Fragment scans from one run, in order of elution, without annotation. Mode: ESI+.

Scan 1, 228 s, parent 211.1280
# minor (10 to 30%)
147.9465, 152.9891, 158.0467, 161.0453, 177.0854, 202.1274
# major (30 to 70%)
105.0339, 194.0852, 211.1309
# dominant (over 70%)
149.0581

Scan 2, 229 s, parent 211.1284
# trace (up to 10%)
150.0637, 157.0512, 171.0689, 193.1219, 194.0871, 211.1283
# minor (10 to 30%)
156.1366
# major (30 to 70%)
105.0335
# dominant (over 70%)
149.0606

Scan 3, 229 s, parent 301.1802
# trace (up to 10%)
257.1454
# minor (10 to 30%)
138.1268, 210.0804, 220.1141, 225.1070, 255.0809, 283.0276
# major (30 to 70%)
156.1403, 299.1406
# dominant (over 70%)
118.0876

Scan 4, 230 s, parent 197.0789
# trace (up to 10%)
76.9289, 137.0040, 156.1421, 164.0266, 181.1392
# minor (10 to 30%)
137.0990, 150.0270, 163.0793, 183.1529
# dominant (over 70%)
197.0792

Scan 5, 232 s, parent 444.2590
# trace (up to 10%)
129.0507, 173.0813, 231.1410
# minor (10 to 30%)
123.1152, 159.0637, 217.1252, 230.1373, 233.0785
# major (30 to 70%)
216.1225
# dominant (over 70%)
444.2582

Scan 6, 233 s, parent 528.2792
# trace (up to 10%)
166.0594, 201.1206, 234.1245, 397.1920, 454.2331
# minor (10 to 30%)
245.1877, 251.1529, 453.7241
# major (30 to 70%)
132.1025
# dominant (over 70%)
86.0959

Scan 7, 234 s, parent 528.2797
# minor (10 to 30%)
159.0930, 216.0972, 223.1602, 234.1262, 251.1494, 454.2265
# major (30 to 70%)
132.0995, 245.1854, 437.2286
# dominant (over 70%)
86.0952

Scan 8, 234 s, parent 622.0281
# trace (up to 10%)
227.9256, 228.9152, 232.9217, 248.9689, 266.9229, 393.9596, 413.9739, 475.9936
# minor (10 to 30%)
540.0101
# dominant (over 70%)
622.0276

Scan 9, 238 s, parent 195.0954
# major (30 to 70%)
80.9463, 93.0687, 109.1061, 123.0794, 135.0477, 161.0605, 174.0724, 177.0322, 179.0326
# dominant (over 70%)
154.1214

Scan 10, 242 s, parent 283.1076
# minor (10 to 30%)
155.0377, 183.0927, 196.0773, 227.1179, 255.1168
# major (30 to 70%)
197.0749, 226.0769, 242.0989
# dominant (over 70%)
241.0971, 283.1094

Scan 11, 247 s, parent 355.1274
# trace (up to 10%)
171.0990, 195.1000, 197.0845, 255.2065, 263.0059, 280.1096
# minor (10 to 30%)
279.1162, 324.0998
# dominant (over 70%)
323.0997, 355.1290

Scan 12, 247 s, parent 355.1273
# trace (up to 10%)
112.0861, 183.1175, 195.9628, 208.0791, 279.1103, 296.0837, 303.1912
# minor (10 to 30%)
324.1053
# dominant (over 70%)
323.0997, 355.1293

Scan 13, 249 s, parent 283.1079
# minor (10 to 30%)
95.0853, 165.0586, 179.0629, 199.1169, 223.0997, 236.0401, 265.1158
# major (30 to 70%)
205.0831, 241.1016
# dominant (over 70%)
283.1103

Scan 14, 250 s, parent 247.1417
# minor (10 to 30%)
84.9599, 126.0586, 152.9770, 157.9476, 183.0394, 187.0994, 191.0648, 194.0454, 205.1322
# dominant (over 70%)
247.1423

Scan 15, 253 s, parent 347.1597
# trace (up to 10%)
101.0220, 174.0838, 187.1247, 247.1419, 259.0842, 269.1295
# minor (10 to 30%)
216.1214, 315.1301
# dominant (over 70%)
215.1186, 347.1577

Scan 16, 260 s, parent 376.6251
# major (30 to 70%)
120.0122, 125.0048, 151.9852, 283.1075, 292.1327, 307.1099, 314.0901
# dominant (over 70%)
152.9900, 297.1224, 323.0941

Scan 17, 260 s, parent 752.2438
# minor (10 to 30%)
166.1047, 327.0621, 396.9314, 419.1954, 509.2214, 523.2316, 581.2348, 734.2468
# major (30 to 70%)
583.2537
# dominant (over 70%)
582.2479

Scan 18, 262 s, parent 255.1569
# trace (up to 10%)
85.0653, 146.9946, 181.0878, 194.9950, 213.0009
# minor (10 to 30%)
116.9961, 122.9470, 137.0939, 177.0396
# dominant (over 70%)
255.1587

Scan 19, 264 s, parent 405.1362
# minor (10 to 30%)
178.1062, 209.0067, 264.0917, 294.0291, 299.1350, 329.0899, 330.1622
# major (30 to 70%)
85.0404, 131.0451
# dominant (over 70%)
177.0350

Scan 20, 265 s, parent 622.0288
# trace (up to 10%)
229.9210, 246.9203, 267.9338, 287.9558, 329.9622, 395.9661, 477.9909, 558.0251
# minor (10 to 30%)
540.0031
# dominant (over 70%)
622.0283

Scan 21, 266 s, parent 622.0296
# trace (up to 10%)
184.0689, 227.9238, 248.9137, 289.9449, 331.9594, 393.9630, 455.9850, 540.0082
# minor (10 to 30%)
477.9853
# dominant (over 70%)
622.0329

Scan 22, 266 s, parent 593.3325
# minor (10 to 30%)
164.0714, 211.1188, 269.1260, 285.1567, 345.1718, 590.3027
# major (30 to 70%)
184.0738, 343.1640
# dominant (over 70%)
344.1703, 593.3340

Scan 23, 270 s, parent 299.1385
# trace (up to 10%)
193.0712, 194.9514, 211.0868, 256.1263
# minor (10 to 30%)
197.1029, 225.1021, 226.1075, 239.1190, 240.1241
# dominant (over 70%)
299.1420

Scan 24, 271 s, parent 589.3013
# minor (10 to 30%)
159.1180, 193.0741, 319.2522, 370.1791, 401.8247, 497.0330, 589.2943
# major (30 to 70%)
184.0737, 344.1732
# dominant (over 70%)
343.1649

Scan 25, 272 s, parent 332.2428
# minor (10 to 30%)
85.0275, 107.0871, 157.0909, 162.0595, 167.1111, 169.0192, 190.1252, 197.0432, 294.1086
# dominant (over 70%)
332.2428

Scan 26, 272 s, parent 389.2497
# trace (up to 10%)
109.0651, 142.9985, 147.0863, 157.0592, 164.0309, 164.2044, 306.1118, 327.1670
# minor (10 to 30%)
205.1309
# dominant (over 70%)
389.2502

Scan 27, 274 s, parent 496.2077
# minor (10 to 30%)
156.9477, 241.0958, 285.1216, 418.3056, 421.1787, 452.2453
# major (30 to 70%)
243.1100, 301.1199, 354.2846
# dominant (over 70%)
303.1363

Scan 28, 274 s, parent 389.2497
# trace (up to 10%)
88.0359, 161.1341, 179.1392, 230.1428, 310.0372, 348.1145, 387.1840
# minor (10 to 30%)
149.0233, 285.1879
# dominant (over 70%)
389.2527

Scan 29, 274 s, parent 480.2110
# minor (10 to 30%)
217.1573, 318.1618, 320.1978, 344.9823, 435.1953
# major (30 to 70%)
263.1722, 283.1074, 452.2167, 453.2179
# dominant (over 70%)
480.2144

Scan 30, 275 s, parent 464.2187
# minor (10 to 30%)
137.0073, 187.9654, 225.0890, 254.0868, 255.0833, 283.1022, 297.1270, 404.2038, 462.2991
# dominant (over 70%)
464.2217

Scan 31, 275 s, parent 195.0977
# minor (10 to 30%)
96.0836, 107.0465, 122.0983, 135.1010, 156.9743, 170.9822
# major (30 to 70%)
138.0707, 151.1244, 184.0825
# dominant (over 70%)
135.0445

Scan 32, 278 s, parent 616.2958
# major (30 to 70%)
86.0966, 125.0014, 265.9453, 267.1187, 387.1649, 480.2109, 518.3088, 539.9986, 614.3129
# dominant (over 70%)
184.0737

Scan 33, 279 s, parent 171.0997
# trace (up to 10%)
84.0782, 89.0055, 115.0245, 141.0736, 150.0153, 150.0791
# minor (10 to 30%)
137.0977, 145.0750, 153.1282
# dominant (over 70%)
171.0977

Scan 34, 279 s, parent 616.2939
# minor (10 to 30%)
140.0573, 396.2180, 478.1819, 481.2067, 519.3259, 598.2795
# major (30 to 70%)
104.1076, 480.2160, 518.3301
# dominant (over 70%)
184.0738

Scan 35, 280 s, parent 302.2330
# trace (up to 10%)
118.0878, 123.0808, 141.1282, 150.1256, 227.1269, 244.1589, 287.2072
# minor (10 to 30%)
85.0275, 243.1633
# dominant (over 70%)
302.2341

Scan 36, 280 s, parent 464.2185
# trace (up to 10%)
315.9295, 317.1593, 318.0479, 404.1898
# minor (10 to 30%)
210.1161, 211.0874, 237.1026, 298.1222
# major (30 to 70%)
297.1225
# dominant (over 70%)
464.2216

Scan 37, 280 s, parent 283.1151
# trace (up to 10%)
171.1083, 176.9785, 190.9827, 243.0970, 261.0637
# minor (10 to 30%)
93.0666, 165.0923, 168.0527, 217.0225
# dominant (over 70%)
283.1166

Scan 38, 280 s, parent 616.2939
# minor (10 to 30%)
245.9338, 302.0585, 422.1461, 480.2107, 518.3203, 537.3405, 540.0027
# major (30 to 70%)
104.1068, 519.3234
# dominant (over 70%)
184.0742

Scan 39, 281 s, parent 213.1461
# trace (up to 10%)
137.0971, 149.0756, 161.9850, 168.9974, 181.0626
# minor (10 to 30%)
96.0871, 119.0870, 195.1382, 197.1610
# dominant (over 70%)
213.1465

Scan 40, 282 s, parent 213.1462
# major (30 to 70%)
106.0419, 142.9678, 169.0811, 170.1257, 171.9955, 195.0142, 196.9792, 210.1165
# dominant (over 70%)
84.9582, 125.9843

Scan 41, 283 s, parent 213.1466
# minor (10 to 30%)
116.0858, 124.0843, 139.0750, 143.9938, 146.9606, 149.9358, 174.0952, 187.0562, 200.1013
# dominant (over 70%)
213.1469

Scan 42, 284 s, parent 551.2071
# minor (10 to 30%)
113.9613, 184.0721, 197.0476, 281.2261, 309.1303, 391.2197, 409.1367
# major (30 to 70%)
376.1801, 551.2070
# dominant (over 70%)
375.1755

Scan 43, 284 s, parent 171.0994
# trace (up to 10%)
81.0697, 127.0626, 127.8794, 135.1154, 166.9394
# minor (10 to 30%)
82.9916, 84.9574, 129.0681, 159.0811
# dominant (over 70%)
171.1000

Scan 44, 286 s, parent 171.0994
# trace (up to 10%)
79.0549, 110.9761, 115.9738, 119.0019, 125.0957, 128.9871, 150.0150, 155.0963, 168.0707
# dominant (over 70%)
171.0988

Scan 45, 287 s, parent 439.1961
# minor (10 to 30%)
199.0265, 207.0289, 243.0476, 287.1414, 373.0731, 375.1097, 393.0932, 439.1903
# major (30 to 70%)
245.1507
# dominant (over 70%)
217.0332

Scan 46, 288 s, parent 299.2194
# minor (10 to 30%)
107.0843, 118.0893, 153.0834, 162.1264, 207.0340, 208.1199, 243.1594
# major (30 to 70%)
151.0724, 299.2206
# dominant (over 70%)
139.0724

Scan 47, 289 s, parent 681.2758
# trace (up to 10%)
211.1181, 213.1001, 267.1128, 271.1425, 530.2196
# minor (10 to 30%)
225.1028, 300.1445, 430.1711
# dominant (over 70%)
299.1401, 429.1623

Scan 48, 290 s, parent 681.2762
# trace (up to 10%)
213.1013
# minor (10 to 30%)
225.1003, 240.1237, 271.1418, 285.1232, 369.1475, 430.1770
# major (30 to 70%)
300.1418
# dominant (over 70%)
299.1401, 429.1650

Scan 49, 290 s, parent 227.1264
# minor (10 to 30%)
110.0420, 122.1037, 125.9913, 150.9874, 163.0490, 163.9349, 179.9802, 209.1563, 213.0554
# dominant (over 70%)
227.1236

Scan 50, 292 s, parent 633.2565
# minor (10 to 30%)
227.0819, 243.1132, 253.1972, 270.1045, 285.1266, 299.1407, 383.2932
# major (30 to 70%)
345.1437, 419.3243
# dominant (over 70%)
401.3004

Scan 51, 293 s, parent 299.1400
# minor (10 to 30%)
85.0291, 140.9799, 211.0817, 212.1308, 221.1182, 282.1523, 297.1905
# major (30 to 70%)
179.0718, 197.1097
# dominant (over 70%)
299.1435

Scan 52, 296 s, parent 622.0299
# trace (up to 10%)
167.9373, 227.9212, 229.9245, 245.9334, 477.9909, 558.0131, 619.3523
# minor (10 to 30%)
184.0755, 540.0062
# dominant (over 70%)
622.0286

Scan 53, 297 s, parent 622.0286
# trace (up to 10%)
184.0712, 212.9127, 227.9245, 271.9312, 287.9414, 331.9544, 413.9691, 558.0125
# minor (10 to 30%)
540.0020
# dominant (over 70%)
622.0291

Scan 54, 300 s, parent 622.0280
# trace (up to 10%)
164.9604, 245.9348, 247.9282, 253.1985, 290.9258, 415.9665, 475.9945, 540.0061
# minor (10 to 30%)
184.0745
# dominant (over 70%)
622.0289

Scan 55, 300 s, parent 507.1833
# minor (10 to 30%)
136.9237, 272.2065, 343.1316, 425.1327, 444.1506, 459.1067
# major (30 to 70%)
213.9670, 484.1806, 502.1792
# dominant (over 70%)
443.1422

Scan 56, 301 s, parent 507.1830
# minor (10 to 30%)
309.1599, 327.1621, 343.1317, 407.1202, 444.1449, 445.1310, 459.1156
# major (30 to 70%)
136.9218, 484.1705
# dominant (over 70%)
443.1412

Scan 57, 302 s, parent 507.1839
# minor (10 to 30%)
172.9422, 329.1750, 444.1339, 461.1460, 485.1656, 502.1729, 507.1824
# major (30 to 70%)
484.1685, 505.2047
# dominant (over 70%)
443.1391

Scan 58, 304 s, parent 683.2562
# major (30 to 70%)
199.0892, 228.0909, 271.0180, 443.1496, 461.1624, 479.1641, 480.1679
# dominant (over 70%)
333.1435, 529.2048, 629.2271

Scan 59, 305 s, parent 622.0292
# trace (up to 10%)
184.0717, 267.9384, 309.2582, 325.1190, 540.0079, 619.2368, 620.2551
# minor (10 to 30%)
355.2652, 448.3088
# dominant (over 70%)
622.0308

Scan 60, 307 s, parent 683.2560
# major (30 to 70%)
187.0875, 189.1029, 190.0809, 271.1055, 315.1367, 333.1453, 443.1419, 479.1746, 547.2144
# dominant (over 70%)
529.2101

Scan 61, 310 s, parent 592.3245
# minor (10 to 30%)
86.0963, 104.1081, 124.9982, 299.1416, 464.2151, 466.2326, 589.3074
# major (30 to 70%)
590.3087, 592.3282
# dominant (over 70%)
184.0735

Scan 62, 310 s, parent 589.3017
# minor (10 to 30%)
104.1097, 299.1355, 333.1844, 346.1904, 348.2051, 465.2007, 466.2304
# major (30 to 70%)
464.2199, 589.3007
# dominant (over 70%)
184.0745

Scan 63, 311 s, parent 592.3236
# minor (10 to 30%)
125.0014, 299.1427, 346.1938, 406.2133, 465.2334, 466.2331, 590.3127
# major (30 to 70%)
104.1065, 592.3317
# dominant (over 70%)
184.0732

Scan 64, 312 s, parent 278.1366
# trace (up to 10%)
130.9810, 218.1158
# minor (10 to 30%)
98.9784, 168.0676, 195.1535, 220.0881, 245.0190, 251.0773, 258.0721
# dominant (over 70%)
278.1363

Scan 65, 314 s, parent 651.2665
# minor (10 to 30%)
148.0755, 255.1121, 283.1139, 285.1039, 299.1449, 302.1169, 327.1328, 409.1488, 445.1599
# dominant (over 70%)
651.2690

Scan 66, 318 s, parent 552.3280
# trace (up to 10%)
550.2996
# minor (10 to 30%)
104.1068, 125.0007, 232.9730, 243.1588, 427.1382, 445.1570, 504.2036
# major (30 to 70%)
552.3344
# dominant (over 70%)
184.0736

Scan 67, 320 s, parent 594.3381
# trace (up to 10%)
125.0028, 146.9780, 185.0751, 561.3517
# minor (10 to 30%)
86.0975, 104.1071, 136.9224
# major (30 to 70%)
592.3287, 594.3360
# dominant (over 70%)
184.0724

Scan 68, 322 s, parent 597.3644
# minor (10 to 30%)
104.1081, 385.3018, 539.2311, 558.3195, 564.3168, 582.3082, 584.3367, 594.3423, 595.3375
# dominant (over 70%)
184.0736

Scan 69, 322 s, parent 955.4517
# trace (up to 10%)
282.1101, 286.1310, 288.1396
# minor (10 to 30%)
285.1209, 287.1396, 568.2472, 587.2826
# major (30 to 70%)
299.1379, 586.2747
# dominant (over 70%)
585.2702

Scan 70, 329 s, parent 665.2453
# major (30 to 70%)
160.0753, 205.0986, 315.1026, 333.1169, 443.1470, 511.2148, 530.2160, 628.4467
# dominant (over 70%)
315.1367, 529.2101

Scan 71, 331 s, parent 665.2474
# major (30 to 70%)
315.1342, 316.1356, 333.1082, 488.2674, 530.2103, 629.2234
# dominant (over 70%)
315.0940, 443.1420, 511.1995, 529.2091

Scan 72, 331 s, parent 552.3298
# trace (up to 10%)
185.0711, 302.2270, 516.3079, 534.3061
# minor (10 to 30%)
357.2835, 412.2259
# major (30 to 70%)
104.1067, 124.9994
# dominant (over 70%)
184.0738, 552.3333

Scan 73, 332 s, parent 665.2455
# major (30 to 70%)
233.0908, 315.1332, 488.2632, 489.2675, 511.1949, 512.1991, 530.2108
# dominant (over 70%)
315.0995, 333.1057, 529.2075

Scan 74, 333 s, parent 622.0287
# trace (up to 10%)
229.9227, 245.9372, 289.9445, 393.9649, 413.9797
# minor (10 to 30%)
339.2626, 432.3165, 540.0088
# major (30 to 70%)
414.2996
# dominant (over 70%)
622.0295

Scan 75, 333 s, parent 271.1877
# trace (up to 10%)
81.0700, 98.0728, 125.0620, 136.0844, 190.0963, 235.1409, 253.1731, 269.1028
# minor (10 to 30%)
149.0155
# dominant (over 70%)
271.1883

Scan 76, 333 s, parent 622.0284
# trace (up to 10%)
229.9275, 267.9411, 269.9384, 414.2968, 432.3148, 476.0038, 477.9934
# minor (10 to 30%)
184.0727, 539.9994
# dominant (over 70%)
622.0301

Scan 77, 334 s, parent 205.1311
# trace (up to 10%)
95.0833, 121.0659, 129.0549, 134.9743, 162.0995, 164.9826
# minor (10 to 30%)
167.0272, 178.1178, 188.0673
# dominant (over 70%)
205.1332

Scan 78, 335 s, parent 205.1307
# trace (up to 10%)
84.9594, 107.0844, 149.0121, 162.0990, 178.1024, 188.0702
# minor (10 to 30%)
105.0716, 179.1278, 195.0780
# dominant (over 70%)
205.1292

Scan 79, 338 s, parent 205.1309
# minor (10 to 30%)
97.0988, 111.0849, 122.0318, 127.0743, 130.1197, 142.9761, 163.0529, 169.0856, 177.1565
# dominant (over 70%)
205.1293

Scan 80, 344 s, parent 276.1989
# minor (10 to 30%)
93.0650, 149.0261, 181.1589, 201.9789, 259.1427, 261.1748, 262.0978, 274.1541
# major (30 to 70%)
201.0434
# dominant (over 70%)
259.1723

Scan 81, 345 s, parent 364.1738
# trace (up to 10%)
116.0640, 129.0692, 149.0605, 162.1221, 238.8292, 241.8279, 292.9971
# minor (10 to 30%)
151.1138, 304.1494
# dominant (over 70%)
364.1744

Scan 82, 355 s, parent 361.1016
# trace (up to 10%)
121.0279
# minor (10 to 30%)
177.0549, 193.9923, 203.0020, 232.0297, 260.0655
# major (30 to 70%)
222.0268, 231.0321
# dominant (over 70%)
149.0221, 250.0571

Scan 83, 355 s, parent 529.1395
# trace (up to 10%)
243.0570, 252.0215, 297.0598
# minor (10 to 30%)
189.0222, 207.0321, 225.0469, 233.0136, 307.0492
# major (30 to 70%)
269.0347
# dominant (over 70%)
325.0573

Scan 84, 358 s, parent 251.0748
# minor (10 to 30%)
83.0229, 135.0833, 138.1249, 162.0243, 193.1307, 204.0229
# major (30 to 70%)
177.0580, 195.0110, 233.1333
# dominant (over 70%)
149.0236

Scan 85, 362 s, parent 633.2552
# trace (up to 10%)
136.0769, 212.1289, 225.1017, 227.1164, 239.1228, 255.1129, 271.1432, 300.1447
# major (30 to 70%)
299.1395
# dominant (over 70%)
633.2573

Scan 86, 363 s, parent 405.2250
# trace (up to 10%)
109.1027, 199.1225, 243.2133, 245.0823, 349.1905, 351.2454, 388.1392, 389.2824
# minor (10 to 30%)
165.0926
# dominant (over 70%)
405.2233

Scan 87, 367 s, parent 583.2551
# minor (10 to 30%)
86.0945, 104.1052, 146.9867, 269.1319, 299.1391, 567.3406
# major (30 to 70%)
566.3201
# dominant (over 70%)
184.0723, 297.1230, 583.2527

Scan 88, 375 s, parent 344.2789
# trace (up to 10%)
76.9876, 81.0717, 183.1135, 266.2468, 309.2489
# minor (10 to 30%)
144.1029, 285.2116
# major (30 to 70%)
342.2651
# dominant (over 70%)
85.0283, 344.2814

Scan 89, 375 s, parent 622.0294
# trace (up to 10%)
109.1048, 227.9247, 245.9355, 247.9352, 269.9338, 292.9200, 477.9820, 620.3592
# minor (10 to 30%)
540.0054
# dominant (over 70%)
622.0295

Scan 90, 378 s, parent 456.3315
# trace (up to 10%)
83.0818, 147.1128, 209.0813, 217.1829, 268.1051, 336.9606, 379.2417, 421.1756
# minor (10 to 30%)
85.0277
# dominant (over 70%)
456.3356

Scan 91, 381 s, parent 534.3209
# trace (up to 10%)
105.1081, 185.0765, 356.1871, 516.3049, 518.3195
# minor (10 to 30%)
86.0957, 104.1069, 124.9994
# dominant (over 70%)
184.0726, 534.3220

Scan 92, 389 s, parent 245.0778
# trace (up to 10%)
111.0804, 113.9652, 116.9967, 150.0966, 157.1430, 183.0198, 206.0968, 225.1358, 226.2180
# dominant (over 70%)
245.0788

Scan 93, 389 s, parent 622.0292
# trace (up to 10%)
184.0729, 212.9157, 232.9172, 254.9242, 305.9732, 391.9849, 477.9896
# minor (10 to 30%)
540.0101, 558.0108
# dominant (over 70%)
622.0287

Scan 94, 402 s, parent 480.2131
# minor (10 to 30%)
227.1201, 251.1236, 283.2102, 300.1440
# major (30 to 70%)
152.0694, 184.0701, 194.0787
# dominant (over 70%)
287.1393, 299.1360, 480.2121

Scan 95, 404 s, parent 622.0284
# trace (up to 10%)
104.1075, 173.1328, 228.9058, 245.9353, 256.2185, 447.3127, 449.2540
# minor (10 to 30%)
255.2135, 540.0033
# dominant (over 70%)
622.0297

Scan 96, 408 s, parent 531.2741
# trace (up to 10%)
135.0805, 263.1270, 264.1260, 397.1997, 411.1782, 415.2133, 531.2795
# minor (10 to 30%)
120.0890, 133.0658
# dominant (over 70%)
119.0849

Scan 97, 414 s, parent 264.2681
# trace (up to 10%)
79.9409, 81.0711, 109.1007, 135.0832, 163.1250, 167.0800, 189.1656
# minor (10 to 30%)
79.0533, 82.0678
# dominant (over 70%)
264.2701

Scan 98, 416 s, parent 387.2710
# trace (up to 10%)
84.0789, 120.0116, 139.1136, 165.0924, 181.0160, 320.9929, 349.1317, 361.1637, 364.7600
# dominant (over 70%)
387.2707

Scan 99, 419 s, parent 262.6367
# dominant (over 70%)
128.0483, 130.9997, 147.1139, 149.0332, 167.9989, 174.9574, 195.1003, 198.9753, 252.9575, 254.1400

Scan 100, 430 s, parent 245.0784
# trace (up to 10%)
124.0880
# minor (10 to 30%)
81.0655, 119.0810, 167.1056, 168.0703, 184.1569, 199.0966, 204.0392, 230.1223
# dominant (over 70%)
245.0783

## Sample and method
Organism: Homo sapiens
MS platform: maXis 4G
Study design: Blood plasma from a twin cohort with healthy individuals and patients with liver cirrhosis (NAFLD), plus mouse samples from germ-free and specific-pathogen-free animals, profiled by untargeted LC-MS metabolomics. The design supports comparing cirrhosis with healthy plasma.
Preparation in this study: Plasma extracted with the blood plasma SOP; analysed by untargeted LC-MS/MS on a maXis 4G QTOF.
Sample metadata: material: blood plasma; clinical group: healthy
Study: Nobel twin study blood plasma
